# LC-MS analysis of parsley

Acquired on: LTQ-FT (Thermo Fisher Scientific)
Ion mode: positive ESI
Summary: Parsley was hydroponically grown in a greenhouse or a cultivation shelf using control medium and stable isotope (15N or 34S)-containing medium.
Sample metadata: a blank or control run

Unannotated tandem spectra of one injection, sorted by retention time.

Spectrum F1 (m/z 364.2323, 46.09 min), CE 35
108.8545:322 / 122.9380:642 / 143.0469:240 / 169.0022:517 / 222.9983:201 / 241.1089:466 / 251.1386:233 / 261.1005:334 / 282.9878:279 / 286.9355:206 / 300.9867:231 / 314.7960:427 / 323.0029:252 / 346.1221:999

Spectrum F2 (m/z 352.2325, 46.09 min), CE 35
111.0524:63 / 112.8438:146 / 121.0616:56 / 122.9570:157 / 130.9831:291 / 158.9716:63 / 177.0102:54 / 288.8034:391 / 307.2647:70 / 308.2546:140 / 317.2141:73 / 325.0859:57 / 334.0583:999 / 335.2408:234

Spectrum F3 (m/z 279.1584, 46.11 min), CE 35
122.9283:12 / 146.8808:21 / 149.0630:234 / 166.8349:72 / 191.1957:13 / 204.8625:999 / 219.0416:17 / 221.0509:44 / 223.0075:18 / 233.1212:27 / 237.1114:22 / 243.2076:26 / 261.1451:120 / 262.0948:16

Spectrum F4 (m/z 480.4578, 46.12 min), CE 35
142.1185:439 / 177.0682:223 / 198.2056:392 / 367.0781:239 / 392.7163:379 / 421.1010:361 / 423.0262:224 / 434.7480:317 / 438.8678:999 / 448.9142:272 / 450.3826:841 / 452.1269:441 / 462.3593:208 / 470.7530:814

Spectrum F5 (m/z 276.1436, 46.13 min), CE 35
115.9179:11 / 213.0229:107 / 227.1244:16 / 230.2611:28 / 231.0641:29 / 234.9551:138 / 241.0406:999 / 248.0891:10 / 258.1038:270 / 259.0847:89 / 263.8878:21

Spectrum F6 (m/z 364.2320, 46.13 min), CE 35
114.9502:221 / 123.0275:364 / 144.9897:158 / 168.9698:600 / 212.8945:160 / 223.1766:221 / 231.9095:143 / 240.8503:534 / 251.1788:253 / 283.0658:282 / 300.9798:618 / 315.1892:137 / 346.2794:999 / 347.0942:357

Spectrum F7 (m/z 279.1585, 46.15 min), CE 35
94.9130:19 / 110.8702:23 / 123.0757:23 / 148.9994:311 / 166.9470:36 / 204.9217:999 / 209.1419:22 / 220.0457:14 / 221.1883:31 / 233.0758:37 / 235.2230:17 / 238.1099:22 / 243.1543:18 / 261.1591:113

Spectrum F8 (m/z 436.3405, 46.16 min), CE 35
148.9531:26 / 278.9624:18 / 315.1656:11 / 327.0970:22 / 355.0782:21 / 373.1086:10 / 391.1854:999 / 392.0848:18 / 394.7382:11 / 401.0445:20 / 418.3754:88 / 419.2070:17

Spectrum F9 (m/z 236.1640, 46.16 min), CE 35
151.0672:70 / 165.9973:999 / 221.1894:33

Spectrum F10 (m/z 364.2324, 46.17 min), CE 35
114.9971:495 / 123.1372:460 / 169.1084:378 / 195.0291:267 / 241.0147:388 / 243.1374:212 / 251.0572:302 / 261.2191:245 / 301.0879:680 / 312.0929:233 / 318.8078:202 / 329.1051:202 / 346.1175:999 / 347.0600:226

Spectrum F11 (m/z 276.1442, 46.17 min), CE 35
121.1301:10 / 212.9840:94 / 218.1154:22 / 219.9642:12 / 229.9663:27 / 231.1648:14 / 234.1935:22 / 234.8917:94 / 240.9487:999 / 247.7515:11 / 252.9283:12 / 258.2074:250 / 259.0462:144

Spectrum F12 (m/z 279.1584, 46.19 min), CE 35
105.0738:12 / 147.1747:22 / 149.0130:205 / 167.0020:52 / 187.0043:17 / 188.9696:14 / 197.1869:12 / 203.0602:26 / 204.7785:999 / 221.1960:24 / 223.0012:15 / 234.8114:27 / 261.2779:88 / 262.8641:10

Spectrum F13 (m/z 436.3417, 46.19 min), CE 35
149.0178:68 / 167.1506:22 / 170.8841:28 / 215.2244:21 / 243.0363:24 / 260.1836:19 / 384.2629:35 / 390.4096:164 / 391.0587:999 / 392.3868:21 / 401.2144:25 / 405.0880:19 / 418.1895:53 / 419.3191:30

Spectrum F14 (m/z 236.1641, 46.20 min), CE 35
151.0114:76 / 166.0597:999 / 180.0887:11 / 221.0325:34

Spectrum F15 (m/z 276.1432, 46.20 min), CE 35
130.9654:20 / 171.1278:13 / 205.0378:20 / 213.1485:89 / 216.0388:15 / 217.1644:17 / 226.9881:23 / 230.9753:13 / 234.9778:103 / 240.8920:999 / 253.0471:24 / 258.0545:228 / 258.9025:144

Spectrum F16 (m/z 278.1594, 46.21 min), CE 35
142.8162:144 / 186.8172:174 / 190.0057:83 / 203.9511:164 / 215.0203:372 / 218.2072:185 / 220.1025:99 / 232.2864:299 / 234.2075:120 / 242.1192:163 / 242.8581:554 / 255.0513:85 / 259.8944:999 / 260.8350:258

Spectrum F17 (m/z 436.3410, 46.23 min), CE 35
148.9973:24 / 199.1681:17 / 221.0481:10 / 251.1341:27 / 265.1125:14 / 275.0610:15 / 355.3656:31 / 379.3048:11 / 390.9921:999 / 400.0327:15 / 414.6513:15 / 418.2547:36 / 419.1703:33

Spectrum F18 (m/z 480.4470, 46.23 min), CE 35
155.8309:83 / 195.2392:83 / 291.2259:71 / 330.1140:66 / 349.1376:119 / 363.7262:67 / 366.1183:117 / 398.9693:83 / 424.3175:84 / 428.6621:131 / 438.4564:118 / 445.0677:263 / 462.4106:683 / 463.2609:999

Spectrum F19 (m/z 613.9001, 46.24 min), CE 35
281.3095:233 / 311.2943:215 / 372.1589:999 / 473.4528:251 / 514.4529:216 / 515.6230:356 / 542.1765:370 / 567.2049:545 / 568.2120:512 / 570.0772:321 / 586.0254:230 / 596.0844:181 / 598.1420:234

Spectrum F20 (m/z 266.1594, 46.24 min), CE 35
96.9935:87 / 100.1190:47 / 101.0261:27 / 135.1141:28 / 174.0348:20 / 181.2259:24 / 194.1754:23 / 220.0344:33 / 224.9559:152 / 231.2183:90 / 247.9987:505 / 249.1351:999 / 250.0802:20 / 250.9329:169

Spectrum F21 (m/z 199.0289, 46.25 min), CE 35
68.9635:650 / 71.9866:269 / 81.0721:333 / 82.9489:781 / 93.0199:537 / 94.9434:547 / 97.0340:950 / 100.0075:360 / 106.9906:523 / 111.0658:763 / 113.9741:333 / 120.9987:628 / 157.9253:999 / 181.0571:742

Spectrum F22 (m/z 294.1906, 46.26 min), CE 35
101.0350:44 / 120.8580:47 / 123.0174:70 / 136.0190:24 / 173.0600:16 / 181.0838:60 / 220.0504:33 / 230.7899:259 / 235.1744:20 / 248.3107:59 / 249.0229:999 / 252.9441:51 / 276.1177:202 / 276.9294:27

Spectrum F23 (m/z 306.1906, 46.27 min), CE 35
97.1111:112 / 167.1023:112 / 168.9699:382 / 184.9415:73 / 186.8756:767 / 242.9368:643 / 257.0486:204 / 260.2087:161 / 261.2018:105 / 264.9973:337 / 270.8975:402 / 288.2722:999 / 289.0930:458 / 297.3264:111

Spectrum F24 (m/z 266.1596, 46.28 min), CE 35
96.8730:117 / 101.1085:49 / 129.0501:74 / 202.8782:73 / 220.1271:58 / 230.0786:183 / 230.8468:44 / 238.1174:42 / 238.9517:50 / 245.1105:72 / 248.1390:580 / 249.0479:999 / 251.0430:214 / 257.2800:64

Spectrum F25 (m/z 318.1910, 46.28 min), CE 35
137.1623:211 / 155.0082:160 / 159.0927:207 / 169.0864:209 / 199.1976:204 / 201.0919:99 / 255.1912:212 / 272.1405:312 / 272.9954:780 / 276.8648:158 / 283.2507:325 / 286.9181:109 / 300.1794:937 / 300.9850:999

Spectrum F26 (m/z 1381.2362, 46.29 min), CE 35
1268.2517:999

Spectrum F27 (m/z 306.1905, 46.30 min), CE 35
169.0703:122 / 184.8828:142 / 186.9041:348 / 215.0421:123 / 229.0062:62 / 242.8150:443 / 256.8846:116 / 259.9330:170 / 260.8560:446 / 264.9833:458 / 270.9882:190 / 276.1803:93 / 288.0585:364 / 289.0475:999

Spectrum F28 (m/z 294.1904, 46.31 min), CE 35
101.0002:55 / 121.0131:50 / 123.0380:44 / 179.9350:12 / 181.0162:44 / 230.1017:46 / 230.9522:119 / 249.0294:999 / 252.9260:46 / 257.2620:25 / 259.3207:12 / 276.0226:134 / 276.9814:43

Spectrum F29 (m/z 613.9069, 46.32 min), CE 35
283.0210:59 / 377.2916:321 / 413.3018:173 / 419.4141:999 / 421.4828:158 / 437.0243:388 / 475.0464:102 / 498.0063:252 / 542.4727:707 / 568.1221:101 / 595.4988:138

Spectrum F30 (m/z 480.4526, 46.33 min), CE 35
197.2509:84 / 253.0990:69 / 273.2724:65 / 281.2245:70 / 333.7567:145 / 381.1890:270 / 392.2261:111 / 393.1591:131 / 398.9262:61 / 418.0703:101 / 433.8295:116 / 444.7512:296 / 462.1631:999 / 463.1405:584
